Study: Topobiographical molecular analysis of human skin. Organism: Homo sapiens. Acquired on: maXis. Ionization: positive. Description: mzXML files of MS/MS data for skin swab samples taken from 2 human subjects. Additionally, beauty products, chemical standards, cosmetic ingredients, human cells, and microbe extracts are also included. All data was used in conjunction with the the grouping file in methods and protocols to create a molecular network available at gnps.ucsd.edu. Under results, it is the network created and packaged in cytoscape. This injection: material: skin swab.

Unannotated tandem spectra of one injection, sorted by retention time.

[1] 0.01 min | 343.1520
105.0321: 384, 106.0345: 84, 163.0745: 1000, 163.1553: 33, 164.0787: 199, 211.0932: 38, 235.8589: 34, 277.9839: 33, 281.9558: 33, 282.2931: 33, 283.0251: 33, 283.1489: 45, 293.2095: 39, 303.0648: 43, 327.2154: 34

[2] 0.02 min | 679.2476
149.0572: 29, 304.9575: 31, 337.0341: 28, 337.1049: 572, 338.1039: 152, 338.9128: 29, 339.1052: 94, 365.1342: 1000, 366.1382: 151, 367.1503: 47, 402.8198: 38, 472.4076: 38, 537.4744: 31, 547.0299: 29, 563.6005: 31, 575.5383: 32, 591.9612: 38, 650.2233: 28

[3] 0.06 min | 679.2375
105.0347: 48, 135.0062: 46, 265.0576: 35, 309.2603: 37, 334.2222: 37, 337.1030: 631, 338.1052: 84, 340.9838: 53, 349.0229: 35, 365.1345: 1000, 365.2149: 37, 366.1382: 260, 367.1342: 55, 375.9887: 35, 385.9771: 35, 398.1369: 35, 467.0300: 40, 473.9167: 42, 486.7268: 42, 583.9681: 37, 594.0477: 40, 617.0754: 35

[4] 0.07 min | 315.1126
105.0338: 287, 106.0338: 51, 132.0860: 39, 133.0612: 43, 141.0153: 47, 142.9436: 39, 146.8974: 55, 149.0579: 1000, 150.0646: 154, 150.0905: 41, 172.0993: 41, 214.9611: 47, 219.1378: 45, 271.9311: 49, 277.1821: 39, 278.0036: 41, 287.0596: 67, 296.1854: 47, 299.1181: 39, 307.0336: 41, 313.1814: 47, 313.2729: 63, 313.3080: 39

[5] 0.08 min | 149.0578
100.9942: 58, 103.0343: 41, 105.0320: 267, 106.0345: 80, 107.0915: 43, 110.0121: 45, 115.9540: 43, 119.0183: 49, 124.0304: 53, 128.0245: 60, 128.9482: 33, 128.9877: 33, 130.0058: 45, 131.9307: 41, 146.0288: 51, 147.0854: 49, 149.0586: 1000

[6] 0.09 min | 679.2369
261.0943: 27, 290.0179: 36, 314.8618: 29, 315.1194: 29, 317.1379: 32, 336.9243: 27, 337.1020: 435, 338.1070: 98, 339.1075: 26, 343.1567: 27, 344.1519: 27, 345.1595: 32, 358.9688: 27, 365.1333: 1000, 366.1380: 150, 367.1388: 91, 397.0663: 29, 538.0549: 29, 607.9723: 32

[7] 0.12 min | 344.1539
105.0327: 449, 106.0448: 35, 135.0385: 35, 160.8778: 38, 163.0738: 1000, 164.0764: 277, 164.1166: 35, 165.0815: 38, 180.8673: 35, 196.0585: 36, 209.1593: 40, 263.0481: 31, 263.1384: 31, 269.0505: 31, 291.8968: 31, 298.7469: 43, 342.0860: 33

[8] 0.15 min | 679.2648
243.0950: 34, 288.9188: 34, 301.8996: 35, 306.9885: 32, 313.0303: 34, 337.1035: 444, 338.0496: 34, 338.1103: 172, 339.1050: 34, 343.1607: 34, 356.1345: 35, 365.1349: 1000, 365.3032: 34, 366.1375: 143, 367.1432: 34, 407.9235: 39, 526.4237: 52, 554.4718: 39, 562.8645: 34, 570.9592: 44, 589.5016: 42, 592.1886: 34, 638.0378: 34

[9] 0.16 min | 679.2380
164.0784: 21, 337.1024: 543, 338.1054: 82, 364.1139: 21, 365.1341: 1000, 365.9219: 21, 366.1368: 252, 367.1430: 58

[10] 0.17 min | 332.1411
105.0327: 198, 106.0345: 36, 149.0590: 1000, 150.0625: 139, 151.0688: 38, 170.1021: 38, 201.9904: 34, 209.0845: 45, 303.8612: 36, 315.0779: 25, 315.1183: 64, 315.1831: 38, 316.1388: 38

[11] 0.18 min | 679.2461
105.0337: 33, 149.0571: 28, 181.0866: 32, 243.0934: 28, 302.7878: 27, 335.2041: 27, 337.1036: 588, 338.1037: 159, 339.1090: 33, 365.1342: 1000, 366.1378: 229, 367.1466: 33, 367.1931: 33, 368.1528: 25, 378.1273: 36, 393.0042: 29, 430.8352: 29, 531.3293: 27, 569.4775: 36, 580.6193: 31, 651.0850: 27

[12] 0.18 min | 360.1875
105.0321: 330, 106.0356: 74, 122.0808: 33, 153.0349: 35, 156.9928: 38, 163.0743: 1000, 164.0785: 126, 165.0782: 38, 213.0183: 31, 221.1200: 28, 222.1204: 29, 321.1014: 29, 331.2159: 25, 341.9609: 28, 343.1531: 58, 345.2297: 31

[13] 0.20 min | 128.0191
87.0134: 80, 110.0072: 1000, 110.0705: 195, 110.9761: 192, 111.0089: 345, 111.9768: 77, 112.0041: 238, 116.0354: 92, 120.0592: 92, 128.0177: 870

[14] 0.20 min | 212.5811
84.9575: 95, 105.0322: 433, 106.0397: 160, 110.0706: 124, 119.0313: 153, 125.9851: 1000, 127.9917: 84, 129.9796: 102, 137.1351: 116, 143.0197: 87, 143.9951: 294, 149.0555: 280, 153.1333: 80, 162.0044: 204, 163.0258: 84, 164.0784: 84, 167.0110: 167, 167.1024: 105, 171.9924: 95, 172.9741: 95, 174.9914: 200, 181.0335: 87, 190.9780: 87, 198.0535: 87, 202.1147: 84, 206.9836: 84, 207.1514: 116, 211.0162: 84

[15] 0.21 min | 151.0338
81.0636: 35, 101.0581: 31, 105.0325: 27, 105.9731: 27, 107.0861: 35, 110.0078: 1000, 110.9732: 35, 111.0077: 276, 112.0052: 180, 113.1051: 27, 114.0162: 36, 115.9926: 31, 118.9858: 47, 122.0632: 35, 122.9787: 26, 127.1003: 28, 128.0182: 975, 129.0195: 291, 130.0165: 174, 131.0167: 34, 132.0403: 38, 132.9947: 78, 133.0474: 38, 146.0300: 137, 147.0309: 59, 149.0593: 50, 149.1178: 31, 151.0370: 28

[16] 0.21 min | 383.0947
105.0344: 31, 153.0988: 29, 177.9514: 29, 186.0455: 30, 201.0816: 32, 204.9305: 29, 214.9240: 54, 232.9254: 44, 234.9597: 50, 250.0251: 35, 261.1105: 35, 261.9938: 30, 272.9615: 41, 291.0278: 31, 293.9622: 30, 294.0951: 30, 297.9708: 31, 313.1990: 37, 324.0187: 34, 331.2166: 79, 333.2523: 43, 342.0308: 30, 344.2331: 30, 344.8780: 37, 350.9979: 31, 367.6925: 31, 380.8986: 30, 381.1082: 1000

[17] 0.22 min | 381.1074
149.0624: 33, 156.0729: 29, 173.0322: 52, 181.9738: 29, 183.0670: 31, 200.0417: 104, 201.0286: 32, 203.0519: 114, 203.1200: 35, 205.9947: 33, 231.9826: 31, 247.0264: 32, 263.0552: 31, 272.0565: 32, 276.1033: 31, 297.0731: 32, 306.0589: 31, 308.0590: 35, 328.0763: 36, 333.0458: 32, 336.9692: 31, 337.0577: 31, 339.0742: 33, 340.1445: 39, 344.9427: 37, 346.0402: 33, 379.0672: 31, 381.1085: 1000

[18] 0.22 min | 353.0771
110.9716: 45, 112.8984: 49, 114.0568: 47, 141.0535: 51, 153.0624: 53, 162.0048: 51, 181.0229: 49, 181.9657: 45, 200.0341: 53, 201.0032: 53, 207.0461: 49, 218.0448: 49, 219.0767: 49, 235.0572: 71, 240.1011: 51, 244.9839: 51, 248.0586: 128, 249.0897: 73, 254.9762: 47, 264.0706: 59, 272.0636: 51, 280.0701: 59, 283.0373: 59, 304.9776: 51, 308.9655: 73, 309.0863: 73, 326.9979: 67, 353.0789: 1000

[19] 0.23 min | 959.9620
175.1201: 117, 181.9626: 134, 194.0341: 77, 216.0108: 61, 219.0241: 75, 231.9815: 75, 252.0152: 138, 319.0287: 63, 360.9615: 66, 362.0729: 77, 381.0776: 110, 383.0814: 68, 443.9546: 61, 523.0093: 59, 543.1414: 96, 544.9250: 59, 545.1364: 87, 606.9794: 59, 687.4576: 63, 689.2155: 59, 705.1683: 61, 706.1721: 70, 733.9517: 80, 736.9531: 77, 822.9494: 82, 853.4086: 63, 912.9152: 61, 959.9695: 1000

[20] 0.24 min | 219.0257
96.9205: 41, 98.9767: 34, 98.9964: 39, 106.0491: 39, 113.9867: 51, 129.9722: 32, 143.0248: 36, 151.9795: 36, 158.0312: 41, 159.0526: 43, 161.9693: 34, 164.0050: 34, 168.0628: 36, 169.0436: 34, 177.0576: 44, 186.0134: 38, 191.0471: 36, 192.0542: 43, 196.0562: 39, 200.0418: 161, 200.9778: 44, 201.0229: 36, 207.9682: 34, 207.9883: 46, 209.0448: 34, 217.0332: 44, 217.1270: 50, 219.0249: 1000

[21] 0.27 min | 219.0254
112.0736: 44, 112.1115: 51, 114.0884: 37, 115.0353: 39, 119.0183: 53, 120.0639: 40, 121.0615: 44, 122.9721: 44, 139.0532: 46, 151.1128: 40, 157.0302: 39, 160.0064: 40, 161.0335: 96, 170.0373: 51, 177.0244: 37, 177.0528: 46, 178.1239: 40, 190.0669: 40, 199.0092: 39, 202.9885: 44, 203.0458: 70, 203.1013: 39, 209.0491: 53, 215.0019: 40, 217.0328: 39, 217.1168: 68, 217.1542: 107, 219.0245: 1000

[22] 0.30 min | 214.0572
93.0434: 58, 106.0502: 64, 110.0726: 64, 111.0698: 61, 115.0076: 64, 121.0375: 58, 138.0678: 75, 139.0414: 70, 142.0498: 78, 149.0280: 58, 152.0322: 139, 155.0187: 58, 170.0450: 64, 174.9908: 61, 183.0477: 64, 185.0003: 61, 185.0330: 81, 188.0550: 67, 193.0497: 72, 195.0803: 64, 195.1243: 72, 196.9754: 61, 198.1295: 75, 208.1169: 75, 212.0532: 64, 212.0958: 84, 212.1326: 87, 214.0588: 1000

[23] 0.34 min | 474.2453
105.0339: 127, 130.0464: 143, 130.0965: 127, 132.1009: 1000, 133.0566: 117, 133.1010: 195, 134.0284: 114, 144.0177: 75, 159.0798: 71, 163.0726: 471, 164.0767: 81, 168.0031: 120, 175.1189: 71, 203.0362: 78, 217.1557: 81, 230.0479: 75, 234.0395: 78, 258.0578: 71, 263.0474: 71, 325.1113: 78, 343.1520: 123, 344.0360: 78, 345.1041: 78, 346.0059: 71, 348.0280: 91, 387.0591: 101, 387.1418: 81, 418.0114: 91

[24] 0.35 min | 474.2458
105.0325: 131, 123.0404: 56, 130.0478: 97, 130.0989: 119, 132.1010: 1000, 133.1031: 146, 134.0468: 53, 146.9986: 53, 163.0749: 490, 164.0818: 58, 182.0832: 63, 185.9614: 56, 260.0994: 61, 265.0736: 56, 266.9868: 75, 273.0338: 53, 274.0893: 61, 291.0108: 53, 292.1005: 70, 305.0337: 51, 343.1543: 58, 344.0209: 75, 344.9859: 53, 345.0782: 53, 348.0575: 58, 367.0446: 53, 382.0692: 53, 454.1825: 70

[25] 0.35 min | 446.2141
98.9764: 66, 105.0328: 66, 106.0456: 63, 130.0965: 63, 132.1010: 1000, 133.1072: 126, 149.0580: 180, 156.0725: 60, 163.0743: 66, 171.0108: 63, 183.9579: 63, 191.9931: 63, 197.9616: 60, 207.9734: 60, 226.9465: 66, 232.0575: 66, 262.1072: 71, 267.1103: 74, 267.1507: 66, 269.1254: 60, 289.1146: 66, 304.0795: 66, 316.0236: 66, 317.0493: 74, 335.0294: 66, 336.7383: 63, 351.0052: 63, 384.1706: 77

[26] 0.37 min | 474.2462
105.0327: 209, 113.0692: 45, 116.0722: 43, 117.0764: 47, 127.0421: 45, 132.1015: 1000, 133.1005: 78, 136.0755: 43, 139.0462: 51, 148.0781: 53, 149.0231: 53, 156.0750: 45, 163.0738: 401, 163.1020: 41, 164.0753: 112, 240.0543: 45, 256.0847: 49, 258.0196: 53, 274.0862: 47, 292.0983: 49, 296.1102: 45, 325.2045: 43, 343.1483: 45, 344.0967: 43, 345.0969: 43, 362.1023: 45, 364.0419: 45, 401.0460: 45

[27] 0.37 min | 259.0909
100.1130: 32, 104.0743: 32, 105.0338: 55, 105.0725: 30, 113.0682: 31, 117.0872: 31, 120.0116: 30, 121.0397: 32, 121.9908: 34, 122.0798: 31, 125.0777: 31, 130.0500: 948, 131.0519: 172, 132.1013: 1000, 144.0702: 34, 160.0819: 31, 160.1448: 37, 187.0557: 31, 207.1372: 31, 209.0645: 31, 212.1372: 34, 216.0527: 42, 223.0073: 32, 227.1623: 34, 254.7820: 46, 257.1230: 35, 257.2443: 93, 259.0914: 35

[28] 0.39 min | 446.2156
105.0364: 61, 109.0404: 56, 113.0861: 64, 130.0512: 61, 132.1010: 1000, 133.1032: 109, 134.1137: 80, 136.9187: 56, 149.0600: 173, 149.0984: 56, 151.0761: 59, 159.0221: 69, 170.9583: 59, 193.0110: 59, 194.9743: 117, 231.0835: 64, 237.9734: 64, 255.9734: 64, 267.0838: 56, 292.9779: 66, 298.0497: 59, 311.0915: 59, 316.1510: 69, 317.0115: 77, 319.0847: 64, 354.0776: 61, 421.7146: 69, 429.1698: 61

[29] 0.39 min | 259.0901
98.9744: 42, 103.0738: 50, 120.0530: 38, 122.0852: 44, 123.0691: 38, 126.0982: 38, 130.0104: 38, 130.0494: 907, 131.0538: 73, 132.0678: 42, 132.1006: 1000, 133.1007: 73, 143.1101: 40, 147.0107: 40, 171.1086: 46, 176.0233: 38, 183.9795: 46, 195.1159: 50, 213.0909: 44, 216.0731: 50, 227.0879: 44, 228.0201: 38, 241.0750: 44, 242.1490: 56, 246.0798: 52, 257.0592: 42, 257.2440: 97, 259.0882: 83

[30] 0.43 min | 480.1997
91.0538: 55, 103.0504: 57, 105.0459: 66, 119.0486: 66, 120.0794: 325, 121.0386: 235, 121.0822: 60, 124.0481: 60, 131.0506: 115, 139.0494: 96, 142.0512: 79, 149.0546: 63, 166.0553: 55, 166.0847: 1000, 167.0927: 112, 241.1242: 63, 246.0141: 57, 247.1287: 117, 267.0842: 57, 274.0826: 60, 280.0758: 63, 307.1554: 63, 323.0494: 55, 334.0838: 55, 346.1352: 60, 350.1303: 57, 352.0377: 66, 352.0899: 57

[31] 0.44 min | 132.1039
87.1005: 14, 103.0522: 29, 104.0580: 11, 112.0841: 11, 113.0227: 11, 116.0331: 11, 116.0697: 11, 126.8807: 10, 130.0497: 121, 130.0875: 10, 130.1570: 14, 132.1012: 1000

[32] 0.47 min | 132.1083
103.0531: 758, 104.0540: 500, 111.9642: 333, 113.0582: 318, 113.9653: 379, 114.0977: 318, 130.0501: 1000, 130.1238: 303, 130.1579: 440

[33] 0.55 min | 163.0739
91.0539: 44, 93.0711: 52, 103.0533: 166, 105.0331: 138, 107.0503: 29, 107.0709: 24, 117.0484: 25, 118.0248: 24, 118.0589: 21, 120.0805: 1000, 125.0977: 21, 127.0757: 47, 128.0816: 22, 135.0377: 26, 141.0247: 29, 142.0228: 26, 145.0885: 27, 145.9495: 25, 146.0240: 23, 148.0466: 31, 149.0594: 118, 161.0291: 24, 161.1552: 25, 163.0750: 316

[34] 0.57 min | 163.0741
90.0285: 26, 103.0538: 189, 105.0337: 95, 106.0365: 21, 107.0495: 32, 120.0797: 1000, 121.0802: 21, 123.0382: 23, 126.0266: 29, 134.0905: 21, 139.9831: 21, 163.0748: 269

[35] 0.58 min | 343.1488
104.9094: 31, 105.0328: 487, 106.0314: 30, 115.0843: 36, 120.0802: 31, 150.9832: 31, 163.0748: 1000, 164.0770: 120, 164.1649: 33, 166.0912: 44, 183.0663: 31, 209.0327: 34, 220.0628: 41, 225.0396: 31, 225.0903: 38, 272.1804: 30, 290.1261: 31, 309.2023: 25, 319.6565: 34, 325.1110: 31

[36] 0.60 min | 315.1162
103.0585: 53, 105.0340: 299, 106.0385: 44, 123.1220: 49, 134.0928: 49, 148.0562: 47, 148.8386: 44, 149.0589: 1000, 150.0222: 42, 150.0625: 244, 152.0807: 51, 154.9369: 44, 186.0915: 42, 190.9998: 42, 195.0324: 49, 204.0980: 51, 238.0192: 49, 247.0380: 53, 279.1914: 42, 298.9872: 49

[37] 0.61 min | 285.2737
103.0747: 85, 105.0337: 81, 105.0785: 81, 113.0607: 70, 113.0945: 88, 121.0964: 74, 130.0784: 74, 139.1047: 74, 139.9831: 77, 141.1050: 85, 172.0731: 81, 183.1153: 77, 215.1388: 81, 221.0786: 74, 224.2023: 74, 225.1887: 102, 227.0815: 92, 239.9525: 92, 244.0044: 74, 252.2336: 74, 257.0144: 85, 267.0793: 81, 267.1135: 74, 268.2552: 113, 270.2125: 95, 273.1520: 74, 283.1488: 187, 285.2758: 1000

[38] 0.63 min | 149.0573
89.9361: 39, 105.0329: 228, 106.0324: 35, 107.0441: 34, 107.0853: 42, 128.0209: 41, 128.9843: 35, 130.0035: 37, 130.9619: 37, 131.0498: 120, 132.0014: 42, 147.0661: 37, 149.0589: 1000

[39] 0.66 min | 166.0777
103.0544: 156, 104.0564: 23, 120.0800: 1000, 121.0834: 129, 131.0479: 25, 149.0598: 68, 164.0755: 20

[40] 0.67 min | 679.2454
149.0789: 60, 163.0715: 45, 169.1388: 51, 272.9648: 45, 286.0096: 56, 337.0047: 39, 337.1025: 632, 338.1043: 123, 339.1115: 86, 365.1346: 1000, 366.0673: 35, 366.1385: 222, 366.2148: 47, 367.1420: 39, 588.5749: 49, 589.1345: 41, 592.1641: 41, 619.2799: 51

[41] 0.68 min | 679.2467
132.1180: 35, 163.0776: 35, 244.1002: 30, 265.8997: 31, 294.0235: 35, 299.0905: 31, 322.1497: 35, 337.1033: 419, 338.1106: 160, 339.1020: 64, 345.2186: 40, 359.0404: 30, 361.1078: 33, 363.8103: 28, 365.1351: 1000, 366.1377: 263, 366.9646: 33, 367.1385: 84, 368.1443: 28, 404.9651: 28, 425.4667: 38, 434.9303: 28, 485.0743: 31, 544.9762: 31, 545.0969: 28, 561.4782: 34, 595.1577: 31, 661.7205: 31

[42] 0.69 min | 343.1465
105.0322: 356, 106.0366: 146, 132.0974: 32, 135.0454: 33, 136.0801: 29, 162.9014: 32, 163.0746: 1000, 164.0785: 126, 181.0679: 27, 182.0456: 27, 195.0575: 33, 198.0483: 40, 258.0674: 29, 284.0292: 27, 285.3274: 30, 289.0098: 33, 300.2986: 32, 324.1547: 29, 327.2095: 20, 335.0367: 32, 336.1657: 32, 340.2021: 37, 341.1855: 34

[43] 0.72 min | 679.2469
124.0438: 24, 189.8998: 24, 334.1714: 24, 337.1036: 800, 338.1050: 164, 365.1351: 1000, 366.1389: 428, 369.1116: 25, 408.1805: 29, 438.0084: 25, 438.3622: 40, 446.6890: 29, 507.7530: 31, 523.5902: 25, 533.5041: 25, 541.1913: 25, 552.0448: 29, 675.3691: 24

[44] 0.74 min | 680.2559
119.0660: 44, 153.0669: 35, 243.0869: 40, 271.0532: 38, 308.9212: 35, 333.9968: 47, 337.1029: 429, 338.1049: 102, 339.1025: 35, 341.1526: 35, 357.0992: 35, 365.1340: 1000, 366.1354: 107, 367.1457: 78, 369.1209: 33, 372.0897: 49, 376.9414: 38, 416.9716: 35, 431.1324: 35, 440.2788: 44, 474.0941: 35, 474.8953: 49, 492.0969: 44, 542.0562: 42, 551.4794: 40, 563.5483: 49, 614.5739: 40, 623.0110: 36

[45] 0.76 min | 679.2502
167.0663: 33, 212.1081: 31, 231.1770: 38, 272.0163: 33, 334.1892: 38, 337.1031: 670, 338.1059: 117, 339.1051: 62, 365.1343: 1000, 366.1368: 199, 366.1804: 36, 367.1345: 57, 369.1271: 38, 381.1060: 38, 407.4735: 34, 414.9804: 34, 421.9553: 39, 436.2289: 34, 466.1364: 34, 468.0700: 31, 510.5383: 31, 569.5912: 41, 640.2236: 33, 660.0184: 31, 675.9679: 31, 676.3505: 31

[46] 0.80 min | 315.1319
105.0329: 341, 106.0325: 104, 112.9846: 59, 133.9525: 56, 136.0778: 104, 149.0587: 1000, 150.0615: 168, 157.0887: 59, 179.9647: 67, 227.1023: 53, 233.0733: 53, 244.0070: 61, 279.0820: 61, 285.0622: 56, 289.0808: 64, 293.0732: 59, 313.1457: 59

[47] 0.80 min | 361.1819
105.0335: 522, 106.0390: 48, 107.0359: 48, 140.0749: 45, 163.0748: 1000, 164.0814: 43, 165.0764: 108, 171.1122: 41, 181.0545: 102, 190.0614: 48, 217.0737: 50, 221.9901: 41, 226.0762: 54, 227.0663: 45, 230.0751: 50, 244.0474: 69, 263.0846: 52, 273.0240: 48, 273.8722: 43, 291.0651: 43, 301.1330: 54, 319.0172: 50, 359.1519: 48

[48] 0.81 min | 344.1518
105.0329: 490, 106.0371: 41, 135.8205: 33, 139.0227: 28, 142.8486: 31, 145.0646: 38, 148.9891: 34, 156.0750: 28, 157.0800: 52, 160.0316: 28, 162.9141: 37, 163.0745: 1000, 164.0789: 113, 173.0055: 51, 195.1465: 33, 199.0484: 30, 209.0127: 33, 211.0035: 31, 224.1012: 30, 227.9870: 33, 229.1231: 31, 247.1333: 30, 250.9817: 35, 270.9976: 30, 277.0796: 34, 282.0759: 30, 285.1898: 33, 323.0854: 38

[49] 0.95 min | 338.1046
115.0545: 75, 116.0547: 85, 116.9517: 89, 120.0791: 103, 144.0797: 71, 146.0557: 85, 147.0664: 61, 181.0813: 68, 182.0752: 71, 185.1328: 82, 188.0693: 399, 205.0949: 160, 206.0919: 93, 208.0537: 107, 219.0466: 96, 238.0316: 93, 239.2263: 82, 245.9301: 82, 257.2456: 71, 264.9927: 78, 279.1119: 78, 293.9996: 93, 295.0505: 85, 295.1086: 89, 311.0038: 68, 311.0562: 61, 311.0984: 107, 338.1058: 1000

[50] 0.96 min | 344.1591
105.0335: 462, 106.0378: 69, 136.0731: 37, 157.0939: 42, 163.0460: 32, 163.0744: 1000, 164.0776: 216, 165.0893: 53, 166.0784: 37, 190.0887: 32, 197.0813: 34, 199.0916: 37, 227.0362: 43, 261.1135: 30, 267.1524: 30, 268.0696: 30, 271.8785: 42, 273.1059: 34, 279.0785: 30, 309.2006: 38, 326.1011: 34, 327.0532: 45, 342.1254: 24

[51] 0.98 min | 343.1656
104.0519: 47, 104.9421: 49, 105.0326: 490, 106.0375: 100, 123.0405: 49, 130.0467: 56, 157.0817: 105, 163.0156: 47, 163.0745: 1000, 164.0786: 225, 165.0808: 49, 169.1259: 47, 181.0385: 47, 186.9850: 47, 187.0638: 54, 207.0599: 54, 221.0136: 47, 245.1855: 47, 265.0996: 59, 273.0010: 59, 283.1446: 42, 311.2107: 47, 338.1152: 51, 341.1232: 54
